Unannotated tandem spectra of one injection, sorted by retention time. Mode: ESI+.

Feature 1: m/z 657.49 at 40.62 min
149.023[31.1]
157.122[29.7]
159.138[5.1]
167.034[5.3]
175.133[74.9]
176.136[8.2]
195.083[14.3]
199.169[5.0]
227.201[100.0]
228.204[13.3]
233.174[34.1]
275.236[4.8]
284.295[11.7]
285.010[6.6]
291.217[7.9]
299.061[8.6]
307.262[11.0]
309.227[6.4]
339.286[6.2]
355.068[10.1]
358.195[6.9]
359.028[13.2]
389.158[9.4]
390.166[5.8]
430.217[7.4]
447.292[5.6]
462.186[7.8]
563.376[5.7]

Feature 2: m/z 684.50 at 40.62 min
149.023[20.3]
157.122[20.9]
175.133[51.8]
176.136[5.0]
195.084[6.3]
199.169[37.1]
200.172[7.8]
227.200[21.9]
233.175[23.0]
239.095[5.4]
255.232[6.2]
274.140[8.1]
285.010[10.0]
299.061[10.0]
301.141[5.2]
307.263[14.0]
310.310[8.1]
339.287[8.1]
353.266[7.4]
353.302[100.0]
354.306[27.1]
355.070[9.2]
359.028[25.4]
360.030[7.7]
457.263[7.3]
520.301[5.4]
638.452[11.5]
684.495[5.8]

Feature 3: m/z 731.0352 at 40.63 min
215.165[3.3]
227.200[5.8]
233.174[100.0]
234.178[5.6]
251.185[5.7]
255.232[3.2]
285.010[11.8]
291.216[19.6]
299.061[9.8]
301.141[55.3]
302.143[10.2]
307.262[17.8]
309.226[10.5]
349.258[10.3]
355.070[16.8]
359.028[15.0]
367.267[4.8]
399.251[25.3]
400.254[10.6]
413.264[14.0]
414.270[3.3]
425.310[10.3]
449.338[11.8]
505.332[4.6]
679.456[4.5]

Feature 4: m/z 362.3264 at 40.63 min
55.055[9.2]
57.034[11.1]
57.071[96.2]
67.055[18.5]
69.071[27.9]
71.086[100.0]
72.090[5.5]
75.045[8.9]
81.070[45.0]
83.086[46.9]
85.102[69.6]
89.060[6.3]
95.086[80.1]
96.089[6.5]
97.102[44.6]
99.117[7.1]
109.102[46.9]
111.117[16.5]
123.117[25.6]
129.018[17.2]
137.133[11.4]
149.023[12.7]
151.148[6.1]
253.252[6.8]
271.263[8.1]
284.294[6.6]
327.289[37.2]
328.292[10.0]

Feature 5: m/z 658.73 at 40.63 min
195.084[9.2]
227.200[50.0]
228.204[14.1]
233.175[33.0]
234.178[5.5]
251.185[4.9]
264.065[4.1]
284.295[100.0]
285.009[7.4]
291.216[8.5]
299.062[8.0]
307.263[9.8]
309.225[4.8]
337.926[4.6]
355.069[10.5]
356.071[4.2]
358.195[8.0]
359.028[13.9]
360.028[4.2]
389.161[6.8]
389.250[3.8]
390.168[4.5]
430.217[10.3]
447.294[4.8]
461.079[8.4]
462.189[7.8]
505.334[4.8]
563.375[4.2]

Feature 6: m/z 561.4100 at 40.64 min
117.091[100.0]
118.095[5.9]
133.086[13.9]
149.023[9.0]
152.057[7.2]
157.122[30.4]
159.138[5.3]
171.138[3.7]
173.060[5.7]
175.076[9.4]
175.133[62.2]
176.136[4.6]
219.101[3.6]
227.200[7.4]
233.175[20.2]
251.185[3.7]
264.065[4.8]
284.295[20.0]
285.010[3.5]
285.298[3.8]
299.061[3.9]
301.141[3.9]
304.097[4.7]
307.262[6.0]
355.071[3.6]
362.141[3.8]
413.267[7.2]
423.833[4.9]

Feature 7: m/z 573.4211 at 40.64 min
215.164[7.2]
227.200[21.8]
228.204[17.5]
233.174[100.0]
234.178[15.2]
251.185[9.1]
264.065[11.1]
284.294[6.3]
285.010[11.7]
291.216[25.3]
301.141[7.4]
304.096[9.8]
309.227[17.6]
349.257[6.5]
355.069[18.7]
359.027[9.0]
362.138[15.7]
367.269[16.3]
389.250[5.9]
413.265[6.5]
416.144[7.0]
425.312[7.0]
425.377[7.1]
447.290[7.0]
475.101[13.4]
505.337[7.1]
513.191[9.8]
571.407[39.1]

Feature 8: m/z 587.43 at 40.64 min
133.086[10.7]
149.024[4.1]
157.122[39.9]
158.126[4.1]
159.138[7.4]
173.118[4.2]
175.133[100.0]
176.136[9.9]
179.064[6.0]
199.169[5.4]
227.200[41.8]
228.204[30.9]
229.207[4.4]
233.175[36.1]
234.179[4.7]
251.186[3.9]
264.066[5.2]
284.295[3.9]
285.010[4.2]
291.216[6.7]
304.098[4.9]
309.226[3.8]
355.071[3.5]
359.029[3.4]
362.139[5.1]
505.336[3.1]
563.375[3.0]

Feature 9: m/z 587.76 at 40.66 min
133.086[12.1]
149.023[4.4]
157.122[38.6]
158.126[3.7]
159.138[6.5]
173.118[4.0]
174.072[3.7]
175.133[100.0]
176.136[10.7]
179.064[6.6]
199.169[7.4]
227.200[33.7]
228.204[26.8]
229.207[4.9]
233.175[32.6]
234.178[4.0]
251.184[3.4]
256.263[3.8]
264.065[5.8]
284.294[5.9]
285.009[3.7]
291.216[5.9]
304.096[4.6]
309.227[4.4]
355.070[5.4]
359.028[4.5]
362.140[6.1]
505.336[3.9]

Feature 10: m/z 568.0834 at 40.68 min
133.086[7.3]
149.023[6.0]
157.122[8.5]
171.138[11.7]
172.141[8.9]
175.133[19.1]
199.169[4.7]
227.200[100.0]
228.204[21.2]
229.207[7.4]
233.174[7.6]
284.295[67.0]
285.298[16.4]
311.293[3.3]
368.352[5.8]
407.817[5.5]
425.827[6.7]
426.828[4.5]
481.816[3.3]

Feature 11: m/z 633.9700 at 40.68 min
175.133[100.0]
176.136[10.3]
177.112[7.0]
184.073[12.2]
199.169[7.7]
227.200[64.4]
233.175[46.6]
234.178[8.0]
251.184[6.3]
264.065[6.5]
268.891[7.8]
283.263[16.2]
285.009[13.3]
291.212[7.6]
299.062[13.3]
307.263[12.5]
309.227[6.5]
309.278[9.5]
353.303[48.2]
354.305[8.1]
355.070[16.9]
356.070[8.5]
357.068[11.0]
359.027[19.0]
361.025[6.8]
362.138[7.5]
367.270[7.6]
416.147[43.4]

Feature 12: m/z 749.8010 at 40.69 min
215.163[6.7]
227.200[14.3]
233.175[100.0]
234.178[14.3]
251.185[8.9]
283.974[9.7]
285.009[9.3]
291.217[20.4]
293.898[5.2]
299.061[7.5]
307.263[10.6]
309.228[8.2]
337.925[15.3]
349.259[8.2]
355.070[18.7]
356.070[6.5]
359.028[15.5]
360.026[5.6]
363.940[36.5]
364.944[7.0]
367.268[7.7]
407.966[6.2]
425.311[5.5]
478.079[6.0]
504.096[8.2]
505.101[6.7]
732.632[6.5]
747.520[9.3]

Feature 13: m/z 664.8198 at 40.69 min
149.023[22.6]
157.122[41.7]
159.138[10.9]
167.056[3.7]
175.133[100.0]
176.136[8.4]
185.154[19.1]
199.169[54.6]
213.185[15.0]
225.043[9.9]
227.200[52.8]
228.203[4.5]
233.174[46.7]
234.178[4.6]
284.294[4.0]
285.009[16.6]
288.289[6.6]
291.216[4.3]
299.062[14.4]
307.263[16.5]
310.310[7.3]
313.274[7.1]
355.069[16.0]
359.028[51.7]
362.138[4.3]
367.267[6.9]
501.020[4.3]
503.318[4.0]

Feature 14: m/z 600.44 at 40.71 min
227.201[9.3]
228.203[6.2]
233.175[100.0]
234.178[14.5]
251.185[8.8]
255.232[14.5]
264.066[10.5]
282.279[12.6]
283.261[10.3]
284.295[22.5]
285.009[7.0]
291.216[24.4]
292.218[5.6]
299.061[9.0]
301.059[7.7]
304.096[8.5]
307.263[11.2]
309.227[12.8]
349.259[10.4]
355.070[11.0]
359.028[10.8]
362.138[12.8]
367.270[11.1]
420.182[5.9]
425.313[8.0]
447.290[7.2]
505.337[8.8]
563.374[8.2]

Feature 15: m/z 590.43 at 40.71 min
125.000[6.6]
133.086[16.4]
149.023[9.2]
157.122[40.0]
159.138[7.3]
169.026[5.2]
171.138[72.8]
172.141[4.7]
175.133[84.3]
176.136[6.8]
177.112[4.1]
179.064[6.9]
199.170[6.8]
227.201[100.0]
228.204[14.9]
233.175[34.3]
234.178[4.7]
251.184[4.6]
264.064[4.3]
284.295[12.3]
285.010[6.5]
291.217[5.7]
309.228[4.2]
310.310[9.4]
355.069[6.2]
362.139[4.7]
590.423[5.0]

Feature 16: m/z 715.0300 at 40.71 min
149.024[12.1]
157.122[29.2]
159.138[5.9]
173.118[5.7]
175.133[70.6]
176.136[7.5]
227.201[100.0]
228.204[6.1]
233.175[35.4]
251.185[4.5]
255.231[4.1]
285.009[5.6]
291.216[6.7]
299.061[6.4]
301.140[18.7]
307.263[7.5]
309.227[4.9]
349.257[4.1]
355.070[7.6]
359.029[11.1]
367.267[5.9]
384.232[5.7]
399.251[8.9]
403.250[4.1]
679.460[4.2]

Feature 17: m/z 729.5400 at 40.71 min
157.122[37.7]
159.138[9.7]
171.005[6.9]
173.117[4.2]
175.133[100.0]
176.137[9.6]
189.016[11.3]
227.201[8.0]
233.175[41.4]
234.178[5.0]
285.009[7.8]
291.216[10.1]
299.060[5.0]
301.141[74.1]
302.144[12.2]
307.262[5.7]
309.226[3.7]
311.294[4.0]
355.069[8.5]
359.029[10.5]
367.270[4.4]
399.250[26.2]
400.254[6.5]
413.266[50.2]
414.270[13.7]
447.291[5.5]
505.333[4.1]
621.415[5.5]

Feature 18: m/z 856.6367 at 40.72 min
71.086[3.6]
85.102[3.0]
87.045[4.3]
89.060[6.5]
95.086[4.0]
117.091[3.6]
199.169[100.0]
200.173[13.0]
227.200[96.7]
228.204[14.7]

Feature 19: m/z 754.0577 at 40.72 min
215.164[6.9]
231.158[5.7]
233.175[100.0]
234.178[15.4]
251.185[9.6]
255.231[13.1]
285.009[4.8]
291.216[26.2]
292.219[5.3]
299.061[6.8]
301.141[5.0]
307.263[11.7]
309.227[9.2]
339.287[13.5]
349.258[12.3]
355.069[9.7]
359.028[14.3]
360.027[5.1]
367.268[10.5]
407.299[5.7]
413.265[7.7]
424.340[4.8]
425.310[5.0]
447.294[5.5]
505.336[4.8]
621.420[5.4]
679.459[6.1]
737.503[6.1]

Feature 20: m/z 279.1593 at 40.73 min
57.071[12.0]
71.086[4.0]
118.943[27.1]
136.953[18.5]
149.023[100.0]
150.027[8.9]
160.990[24.1]
179.000[49.7]
180.003[3.3]

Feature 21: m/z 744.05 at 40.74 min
157.122[20.6]
159.138[5.1]
173.117[3.3]
175.133[57.7]
176.136[6.0]
189.016[3.5]
227.200[10.0]
233.175[28.1]
234.177[3.4]
251.185[4.3]
285.009[3.5]
291.217[6.8]
299.061[5.1]
301.141[15.2]
302.144[3.7]
307.262[3.9]
311.294[100.0]
312.297[25.9]
313.301[3.7]
355.070[4.7]
359.029[5.9]
413.266[43.6]
414.269[16.1]
621.417[3.1]
679.462[3.2]

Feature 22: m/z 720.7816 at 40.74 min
215.162[4.0]
227.200[100.0]
228.204[8.7]
233.175[65.8]
234.178[10.0]
251.184[7.2]
285.009[8.9]
291.215[17.2]
299.062[7.2]
301.142[4.7]
307.263[14.6]
309.226[7.1]
309.280[5.3]
349.260[6.5]
355.070[14.3]
356.071[5.1]
357.069[4.1]
359.028[21.5]
360.028[7.4]
361.026[4.3]
363.940[5.7]
367.268[8.5]
413.267[13.9]
425.308[5.0]
505.336[5.7]
563.381[4.2]
621.417[5.1]
679.460[6.3]

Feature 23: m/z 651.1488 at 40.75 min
149.023[11.8]
157.122[31.5]
159.138[8.4]
169.026[9.8]
171.138[73.8]
172.141[8.6]
175.076[4.7]
175.133[84.2]
176.136[9.6]
177.112[7.2]
185.153[5.5]
199.169[11.5]
227.200[100.0]
228.204[13.9]
233.175[37.5]
234.178[4.9]
251.185[4.4]
283.263[27.6]
284.269[5.3]
285.011[6.7]
291.217[6.6]
299.061[9.4]
307.263[12.2]
309.278[11.2]
353.301[4.3]
355.068[9.0]
359.029[15.7]
360.027[4.9]

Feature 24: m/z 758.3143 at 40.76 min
227.200[69.0]
233.175[100.0]
234.178[13.1]
251.184[9.2]
261.221[18.5]
285.009[6.7]
291.216[26.7]
299.061[11.5]
301.141[12.5]
307.263[13.0]
309.226[9.7]
349.258[13.9]
355.070[14.4]
359.028[22.3]
367.269[9.0]
391.336[7.3]
407.299[8.9]
409.346[28.0]
413.266[41.8]
414.269[15.1]
425.303[8.9]
427.357[17.1]
483.354[6.7]
505.333[8.3]
563.377[8.2]
621.419[8.1]
679.462[9.1]
737.502[11.0]

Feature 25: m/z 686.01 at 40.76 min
149.023[100.0]
157.122[29.4]
167.034[14.7]
175.133[77.8]
176.136[8.7]
195.083[7.8]
199.169[7.9]
225.042[7.6]
227.200[20.8]
233.175[34.0]
255.232[15.4]
274.139[8.8]
279.123[9.2]
285.009[13.8]
299.062[14.4]
307.263[17.6]
310.310[36.6]
353.302[47.3]
354.306[17.9]
355.070[17.4]
359.028[33.1]
360.028[11.1]
361.026[7.9]
416.147[62.4]
429.233[27.8]
520.302[7.5]
638.453[11.7]
668.495[7.5]

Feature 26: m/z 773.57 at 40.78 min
167.034[23.6]
171.117[12.3]
175.133[100.0]
176.136[9.4]
211.149[7.5]
213.164[8.2]
227.200[8.0]
233.175[54.8]
251.183[8.9]
265.195[8.7]
283.206[10.8]
285.010[8.1]
291.215[13.7]
299.062[12.1]
301.141[21.3]
303.268[10.2]
307.263[14.8]
313.273[15.2]
355.069[8.9]
359.028[25.1]
381.352[16.6]
391.335[22.9]
399.252[7.5]
409.346[83.6]
410.350[19.3]
427.356[27.1]
679.460[8.2]
737.506[7.3]

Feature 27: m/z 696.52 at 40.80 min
149.023[12.2]
157.122[9.0]
171.138[9.0]
175.133[22.5]
227.200[13.6]
233.175[11.2]
285.010[3.0]
301.141[3.8]
307.263[4.6]
311.294[100.0]
353.303[8.7]
355.069[3.3]
359.028[4.6]
367.280[4.6]
413.266[9.9]
414.269[3.1]

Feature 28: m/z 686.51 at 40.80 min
149.023[100.0]
150.027[8.5]
157.122[27.4]
159.138[6.8]
167.034[16.0]
167.055[6.7]
175.133[70.2]
176.136[6.7]
225.042[7.7]
227.200[16.1]
233.175[30.1]
255.232[12.3]
285.009[13.5]
299.061[12.7]
307.263[16.2]
310.310[28.1]
353.302[11.8]
354.306[11.3]
355.069[15.8]
359.028[33.3]
360.028[12.8]
361.025[10.0]
401.122[8.1]
416.147[63.4]
429.233[30.5]
457.264[6.9]
638.449[9.1]
686.504[7.6]

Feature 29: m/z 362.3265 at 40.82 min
55.055[8.7]
57.034[11.7]
57.071[94.6]
61.029[5.4]
67.055[17.5]
69.071[28.0]
71.086[100.0]
72.090[6.4]
75.045[9.8]
81.070[44.0]
83.086[45.5]
85.102[68.1]
89.060[6.4]
95.086[75.6]
96.089[5.8]
97.102[47.9]
99.117[6.7]
109.102[47.1]
111.117[16.2]
123.117[26.3]
129.018[16.1]
137.133[10.2]
149.023[12.3]
151.148[6.2]
253.253[6.4]
271.263[7.2]
327.289[37.0]
328.292[10.8]

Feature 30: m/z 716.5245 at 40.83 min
227.200[100.0]
228.204[15.9]
233.174[31.2]
234.178[3.1]
285.008[6.8]
299.061[3.7]
301.141[16.0]
307.262[10.6]
355.070[13.8]
359.027[9.5]
367.268[3.3]
384.232[7.1]
399.251[12.2]

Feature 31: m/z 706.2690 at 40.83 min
197.154[29.1]
227.200[57.1]
228.204[11.4]
233.175[45.6]
234.178[7.1]
251.185[5.7]
282.279[5.6]
285.009[10.7]
291.216[9.9]
293.898[7.2]
299.061[11.8]
301.140[6.0]
307.263[17.0]
309.226[7.1]
337.925[11.2]
355.070[19.3]
356.070[6.4]
359.028[26.5]
360.028[9.3]
363.940[40.1]
364.946[6.1]
416.147[100.0]
417.150[31.9]
418.147[13.2]
429.233[71.1]
430.237[24.5]
431.233[5.7]
704.495[6.4]

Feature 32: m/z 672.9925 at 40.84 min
195.084[5.6]
227.200[100.0]
228.204[16.7]
233.175[11.6]
284.295[83.7]
285.010[5.7]
285.298[10.4]
299.061[6.0]
307.263[9.4]
355.070[9.1]
356.070[4.6]
357.068[3.6]
359.028[7.8]
360.028[3.0]
361.026[3.0]
389.160[5.6]
430.217[9.0]
462.188[7.3]

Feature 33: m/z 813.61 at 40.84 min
199.169[94.0]
200.173[14.1]
227.200[100.0]
228.204[17.1]

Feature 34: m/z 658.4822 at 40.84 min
195.084[10.2]
227.200[100.0]
228.204[26.5]
233.175[57.3]
234.178[5.9]
251.186[7.7]
264.065[6.2]
284.295[59.7]
285.010[11.1]
291.217[12.1]
299.062[9.3]
307.263[25.5]
308.266[7.0]
309.227[8.1]
337.924[8.5]
355.069[17.3]
356.069[6.9]
359.028[21.4]
360.028[6.7]
361.026[6.0]
362.137[5.7]
367.270[8.0]
389.249[6.1]
430.219[5.9]
447.293[7.7]
461.078[16.9]
505.332[6.9]
621.421[8.0]

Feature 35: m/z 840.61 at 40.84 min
199.169[85.9]
200.173[14.4]
227.201[100.0]
228.204[17.5]
449.339[14.5]
450.341[5.3]

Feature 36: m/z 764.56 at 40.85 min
227.200[21.4]
233.175[100.0]
234.178[15.1]
251.185[10.4]
264.064[6.4]
285.009[8.4]
291.215[26.8]
299.061[8.8]
307.262[15.5]
309.227[11.0]
339.287[28.5]
349.258[10.1]
355.070[12.6]
359.028[15.7]
360.029[6.1]
362.140[5.2]
367.268[9.2]
407.299[6.2]
425.311[8.5]
447.291[7.1]
449.339[26.3]
450.340[7.4]
505.333[6.2]
563.376[6.2]
621.419[7.5]
679.454[10.1]
737.498[8.3]
738.509[5.7]

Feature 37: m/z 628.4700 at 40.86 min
133.086[5.2]
149.023[16.9]
157.122[7.4]
167.034[3.1]
167.055[4.6]
175.133[17.0]
223.064[16.9]
224.064[3.5]
225.043[11.2]
227.200[100.0]
228.204[16.8]
233.174[6.1]
268.978[3.7]
285.009[39.1]
286.010[9.3]
287.007[4.7]
299.061[24.8]
300.062[6.9]
301.059[3.9]
355.070[45.6]
356.070[14.7]
357.068[9.0]
359.028[20.1]
360.029[6.7]
361.026[4.1]

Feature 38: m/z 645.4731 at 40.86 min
149.023[25.5]
157.122[41.9]
159.138[7.6]
171.117[8.7]
173.060[6.8]
175.133[100.0]
176.136[8.0]
177.112[6.7]
227.200[9.3]
233.174[35.4]
255.231[7.5]
264.065[13.8]
285.009[13.4]
299.061[12.8]
304.096[8.2]
307.263[16.7]
337.925[8.6]
355.069[17.2]
356.070[8.0]
359.027[26.4]
360.028[8.4]
361.025[6.7]
362.140[13.4]
447.292[7.2]
509.273[7.7]
545.290[7.4]
563.372[9.6]
621.419[8.4]

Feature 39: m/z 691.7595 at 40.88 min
227.201[27.4]
233.175[100.0]
234.178[13.3]
251.185[10.6]
253.253[10.4]
255.232[17.0]
268.099[12.2]
283.263[8.4]
285.009[18.2]
291.216[21.3]
299.062[17.5]
301.142[12.8]
307.263[30.6]
309.227[12.4]
327.289[38.6]
355.069[29.9]
356.070[10.3]
359.028[43.0]
360.029[14.5]
361.027[11.8]
363.939[11.7]
367.269[14.5]
389.160[18.4]
413.266[29.1]
416.148[13.5]
417.150[11.6]
418.147[10.5]
429.232[10.2]

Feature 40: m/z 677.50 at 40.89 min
197.154[50.5]
198.157[5.4]
227.200[100.0]
228.204[11.5]
233.175[39.8]
234.178[5.5]
239.237[5.0]
251.184[4.6]
284.294[29.5]
285.010[4.8]
285.298[19.8]
288.289[9.6]
291.213[6.9]
293.898[3.5]
299.061[4.6]
307.263[11.3]
309.227[5.3]
309.280[5.3]
313.274[16.2]
314.277[3.3]
327.289[11.1]
331.320[4.4]
355.069[10.4]
359.028[12.0]
360.028[4.6]
367.269[4.2]
425.312[3.4]
621.420[3.6]

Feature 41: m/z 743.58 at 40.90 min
157.122[9.5]
159.138[3.1]
175.133[24.2]
189.016[3.1]
227.200[4.6]
233.175[12.7]
299.060[3.4]
301.141[17.7]
302.144[3.1]
311.294[100.0]
312.297[25.4]
313.301[3.5]
353.303[3.4]
359.028[3.4]
413.266[56.4]
414.270[18.7]

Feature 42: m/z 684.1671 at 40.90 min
149.023[86.9]
157.122[34.2]
159.138[8.1]
167.034[12.9]
175.133[80.2]
176.137[8.2]
199.169[43.8]
200.173[7.6]
225.043[8.6]
227.200[19.8]
233.175[39.5]
239.095[7.6]
255.232[10.4]
274.139[10.0]
285.010[13.1]
291.216[8.0]
299.062[14.1]
307.263[13.7]
310.310[24.2]
311.294[28.8]
312.298[25.3]
353.302[100.0]
354.306[24.5]
355.070[15.1]
359.028[45.2]
360.029[14.5]
361.026[7.6]
638.453[13.5]

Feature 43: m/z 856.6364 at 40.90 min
71.086[3.8]
85.102[3.0]
89.060[5.2]
95.086[4.4]
171.138[8.1]
199.169[100.0]
200.173[12.9]
227.200[98.4]
228.204[15.9]
255.232[7.3]

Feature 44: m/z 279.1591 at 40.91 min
57.071[9.4]
71.086[4.6]
90.948[3.4]
118.943[34.5]
136.953[19.2]
149.023[100.0]
150.027[9.7]
160.989[30.2]
179.000[56.2]
180.003[3.5]

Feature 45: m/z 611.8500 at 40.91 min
223.064[7.6]
225.043[5.7]
227.200[100.0]
228.204[20.9]
233.175[72.1]
234.178[9.9]
239.095[10.3]
247.242[7.4]
251.186[6.2]
264.065[5.6]
265.253[6.0]
282.279[15.8]
284.295[5.4]
285.009[32.5]
286.009[10.1]
287.007[5.9]
291.216[21.6]
299.061[18.7]
307.263[6.9]
309.226[8.6]
349.258[8.6]
355.070[63.6]
356.070[28.6]
357.068[15.7]
359.028[14.8]
362.138[6.4]
367.270[9.2]
425.310[6.4]

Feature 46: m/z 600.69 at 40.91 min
133.086[12.9]
149.023[13.8]
157.122[38.3]
159.138[7.7]
173.118[5.2]
175.133[100.0]
176.136[9.6]
227.200[6.0]
233.175[37.4]
234.178[5.0]
255.232[10.5]
264.065[5.8]
283.262[6.9]
284.295[4.1]
285.008[4.4]
291.217[7.0]
299.061[5.5]
300.062[4.2]
301.059[5.4]
307.263[5.0]
309.228[5.1]
359.028[6.3]
362.139[5.0]
389.251[4.1]
413.266[6.1]
447.294[5.3]
505.332[4.5]
563.376[5.6]

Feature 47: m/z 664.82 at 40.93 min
149.023[31.7]
157.122[39.6]
159.138[7.2]
167.056[7.6]
171.138[6.8]
173.117[6.6]
175.133[100.0]
176.136[8.9]
177.113[6.7]
185.154[31.9]
199.169[35.8]
213.185[10.1]
225.042[6.9]
227.200[53.1]
228.205[7.7]
233.174[41.3]
241.215[7.3]
251.184[6.9]
285.009[16.1]
291.216[11.4]
299.061[12.3]
307.263[14.1]
309.227[7.4]
313.273[6.1]
355.070[13.3]
359.028[41.4]
360.029[6.3]
367.268[6.0]

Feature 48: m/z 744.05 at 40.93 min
157.122[11.8]
175.133[30.0]
189.015[4.1]
227.201[8.3]
233.174[12.5]
285.009[3.8]
291.216[3.3]
299.061[3.1]
301.141[22.5]
302.144[4.2]
311.294[100.0]
312.297[26.0]
313.300[3.7]
353.304[4.2]
355.069[3.0]
359.026[4.2]
413.266[67.6]
414.269[22.2]
415.273[3.1]

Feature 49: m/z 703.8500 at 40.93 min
149.023[47.6]
157.122[30.9]
159.138[7.5]
167.034[8.2]
175.133[75.1]
176.137[7.4]
197.154[35.1]
227.200[100.0]
228.204[7.4]
233.175[28.0]
264.065[8.6]
285.009[15.9]
293.899[14.0]
299.061[15.7]
307.262[12.9]
310.310[16.0]
311.316[15.6]
333.930[8.5]
337.924[10.6]
355.069[21.6]
359.028[27.4]
360.029[9.2]
362.141[7.4]
363.940[66.1]
364.943[7.7]
416.147[70.7]
417.151[8.9]
429.232[39.0]

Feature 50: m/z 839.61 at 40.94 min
199.169[89.4]
200.173[10.8]
227.200[100.0]
228.204[15.6]
255.231[16.8]
256.235[3.1]
413.266[3.8]
449.339[19.2]
450.341[5.0]

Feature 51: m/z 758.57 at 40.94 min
157.122[33.2]
159.138[8.9]
173.117[5.0]
175.133[100.0]
176.136[9.4]
215.165[4.8]
227.201[49.3]
233.175[47.4]
234.178[9.2]
251.184[5.5]
261.221[8.3]
285.009[6.0]
289.252[5.4]
291.215[12.3]
299.061[7.6]
301.140[12.5]
307.262[6.4]
329.175[5.4]
349.258[5.3]
355.069[5.9]
359.029[10.2]
360.028[5.1]
409.346[13.6]
413.266[35.5]
414.269[12.6]
427.356[6.6]
679.460[6.2]
737.503[7.2]

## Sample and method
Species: Theonella swinhoei
Instrument: Q Exactive
Preparation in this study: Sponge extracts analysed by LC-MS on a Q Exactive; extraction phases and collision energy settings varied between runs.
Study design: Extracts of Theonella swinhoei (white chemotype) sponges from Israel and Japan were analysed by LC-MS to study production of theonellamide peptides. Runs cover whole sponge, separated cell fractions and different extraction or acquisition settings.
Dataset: Theonella swinhoei (white chemotype)
Accession: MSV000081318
